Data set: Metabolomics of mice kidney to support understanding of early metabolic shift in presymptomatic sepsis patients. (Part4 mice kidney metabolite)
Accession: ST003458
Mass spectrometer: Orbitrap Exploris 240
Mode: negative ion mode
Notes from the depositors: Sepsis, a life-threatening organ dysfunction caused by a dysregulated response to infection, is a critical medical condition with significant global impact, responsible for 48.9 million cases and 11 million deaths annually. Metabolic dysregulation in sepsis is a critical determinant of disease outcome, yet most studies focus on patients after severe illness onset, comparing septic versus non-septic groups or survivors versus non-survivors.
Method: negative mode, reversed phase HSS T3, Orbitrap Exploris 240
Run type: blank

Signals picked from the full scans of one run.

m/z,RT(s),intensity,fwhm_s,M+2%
594.154,528,7.8e4,3,-
102.826,528,7.6e4,3,-
705.167,528,6.2e4,3,-
84.991,528,6.0e4,16,-
600.237,528,5.9e4,5,-
168.989,528,5.4e4,7,-
152.978,528,5.3e4,5,-
715.201,529,1.1e5,5,-
944.517,529,1.1e5,3,-
703.166,529,1.0e5,5,-
128.950,529,9.9e4,5,-
102.828,529,9.9e4,3,-
376.891,529,9.2e4,7,-
509.236,529,8.7e4,3,-
611.154,529,8.6e4,5,-
353.200,529,6.8e4,3,-
669.161,529,6.5e4,4,-
141.936,529,6.0e4,7,-
101.981,529,4.8e4,6,-
725.148,530,1.1e5,5,-
616.271,530,1.1e5,5,-
687.193,530,9.8e4,5,-
248.922,530,5.8e4,6,-
755.179,530,5.8e4,4,-
187.098,530,5.6e4,9,-
393.250,530,1.0e5,3,-
761.198,530,9.4e4,7,-
677.238,530,9.4e4,6,-
683.256,530,9.1e4,3,-
573.218,530,7.6e4,3,-
266.919,530,5.3e4,46,-
126.905,530,3.3e4,5,-
133.906,531,9.6e4,2,-
210.884,531,5.5e4,19,-
92.920,531,2.7e4,7,-
304.909,532,6.4e4,20,-
260.902,532,3.7e4,4,-
100.926,532,3.4e4,20,-
191.946,532,2.3e4,5,-
297.827,533,3.4e4,11,-
